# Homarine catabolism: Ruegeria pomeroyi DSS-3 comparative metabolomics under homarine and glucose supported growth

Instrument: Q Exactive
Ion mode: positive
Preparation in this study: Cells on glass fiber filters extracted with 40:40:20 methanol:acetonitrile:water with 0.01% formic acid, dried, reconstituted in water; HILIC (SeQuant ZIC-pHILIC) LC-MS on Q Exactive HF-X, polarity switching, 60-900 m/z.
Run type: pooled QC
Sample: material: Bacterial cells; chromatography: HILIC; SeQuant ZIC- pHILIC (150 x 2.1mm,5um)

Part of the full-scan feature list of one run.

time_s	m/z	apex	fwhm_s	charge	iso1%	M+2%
828	164.9206	2.5e5	12	-	-	-
830	142.9386	3.3e5	15	-	-	-
831	262.8880	2.6e5	9	-	-	-
840	613.1595	4.6e5	13	1	24	11
840	277.1031	1.8e5	11	1	13	-
848	137.9832	2.8e5	15	-	-	-
848	60.0582	2.0e5	13	-	-	-
849	133.0279	8.4e6	9	1	0	5
849	248.0217	4.5e6	8	-	-	-
849	363.0156	1.5e6	7	-	-	-
849	230.9952	1.2e6	8	-	-	-
849	478.0099	1.2e6	7	1	6	17
849	593.0037	1.1e6	7	1	8	22
849	707.9978	6.9e5	7	1	11	26
849	250.0176	4.3e5	7	-	-	-
849	822.9918	2.6e5	8	1	20	37
849	252.9771	2.2e5	12	-	-	-
849	365.0108	2.1e5	8	-	-	-
866	142.9386	3.3e5	54	-	-	-
867	262.8880	2.3e5	24	-	-	-
873	148.0605	2.4e5	32	1	6	-
880	164.9206	2.5e5	131	-	-	-
886	104.0710	9.1e5	258	1	5	1
888	62.0608	6.6e5	243	-	-	-
902	118.0655	4.7e5	106	-	-	-
902	156.9907	4.7e5	3	-	-	-
902	87.0923	2.0e5	4	-	-	-
925	118.0655	4.0e5	15	-	-	-
936	147.0997	2.7e5	102	-	-	-
941	64.0166	1.8e5	72	-	-	-
947	165.1325	8.8e5	110	1	10	-
949	118.0654	4.5e5	62	-	-	-
956	148.1059	3.3e6	107	1	11	-
957	128.9537	5.2e5	210	-	-	-
958	74.0971	1.3e6	540	1	5	-
1040	118.0654	4.6e5	37	-	-	-
1049	104.1074	3.7e5	59	-	-	-
1062	118.0655	4.8e5	22	-	-	-
1064	157.0739	5.1e5	286	-	-	-
1083	94.0657	5.2e5	75	1	7	-
1102	118.0654	4.9e5	33	-	-	-
1108	60.0582	2.2e5	261	-	-	-
1132	118.0654	6.8e5	20	-	-	-
1150	118.0654	5.7e5	5	-	-	-
1174	118.0654	4.7e5	11	-	-	-
1181	60.0582	2.0e5	10	-	-	-
1185	118.0654	4.8e5	7	-	-	-
1193	118.0654	4.8e5	13	-	-	-
1193	60.0582	2.0e5	12	-	-	-
1215	60.0582	1.8e5	10	-	-	-
1221	118.0654	4.9e5	24	-	-	-
1225	60.0582	1.9e5	7	-	-	-
1235	175.1190	1.6e6	32	1	7	-
1235	118.0654	5.7e5	13	-	-	-
1236	184.1240	3.4e5	30	-	-	-
1237	185.1273	7.5e6	32	-	-	-
1237	60.0582	2.3e5	16	-	-	-
1240	62.0608	2.5e5	237	-	-	-
1241	60.0645	7.4e5	562	-	-	-
1241	118.0654	5.4e5	8	-	-	-
1248	118.0654	5.9e5	28	-	-	-
1268	60.0582	2.0e5	44	-	-	-
1281	118.0654	5.4e5	8	-	-	-
1292	118.0654	5.4e5	23	-	-	-
1336	118.0654	6.0e5	19	-	-	-
1337	123.0555	2.3e5	45	1	7	-
1338	255.0976	2.7e5	41	-	-	-
1347	118.0654	5.7e5	4	-	-	-
1355	118.0654	5.3e5	7	-	-	-
1360	60.0582	2.0e5	154	-	-	-
1374	118.0654	5.8e5	23	-	-	-
1394	118.0654	6.8e5	19	-	-	-
1395	74.0607	2.2e5	21	-	-	-
1403	74.0607	3.9e5	8	-	-	-
1403	75.0560	1.9e5	30	-	-	-
1409	164.0669	2.9e5	430	-	-	-
1417	143.0396	3.5e5	139	-	-	-
1418	98.0718	2.3e5	19	-	-	-
1422	87.0559	2.3e5	25	-	-	-
1424	95.0497	3.5e5	34	-	-	-
1435	88.0763	2.1e5	14	-	-	-
1439	76.0400	2.2e5	10	-	-	-
1445	123.0405	3.2e5	144	1	14	-
1446	88.0763	2.3e5	11	-	-	-
1447	60.0650	3.6e5	4	-	-	-
1449	93.0219	2.2e5	36	-	-	-
1459	99.0558	3.1e5	45	1	5	-
1463	60.0649	3.4e5	4	-	-	-
1465	161.0502	2.1e5	117	-	-	-
1467	139.0179	1.3e6	425	1	5	-
1467	180.0445	6.2e5	141	-	-	-
1467	137.9839	2.1e5	187	-	-	-
1467	91.0508	3.9e5	43	-	-	-
1467	88.0763	3.6e5	44	-	-	-
1467	99.0558	3.3e5	11	-	-	-
1469	118.0654	1.0e6	90	-	-	-
1470	97.9918	9.0e5	134	-	-	-
1470	157.0285	2.9e5	92	-	-	-
1475	162.9291	2.3e5	137	-	-	-
1478	97.0765	3.9e5	41	-	-	-
1478	112.0873	1.9e5	46	-	-	-
1479	87.0559	6.9e5	48	-	-	-
1479	99.0558	3.8e5	9	-	-	-
1479	124.0871	3.4e5	42	-	-	-
1479	90.0555	2.5e5	36	-	-	-
1479	86.0844	1.8e5	22	-	-	-
1492	116.0022	2.7e5	80	-	-	-
1492	202.9217	2.1e5	131	-	-	-
1493	91.0508	3.8e5	15	-	-	-
1494	88.0762	3.6e5	4	-	-	-
1494	86.0606	2.7e5	65	-	-	-
1496	97.9918	8.0e5	4	-	-	-
1498	85.0766	6.2e6	4	1	5	-
1498	119.0817	3.8e6	11	-	-	-
1498	105.0662	3.6e5	4	-	-	-
1498	135.0765	3.2e5	4	-	-	-
1498	104.0903	2.5e5	4	-	-	-
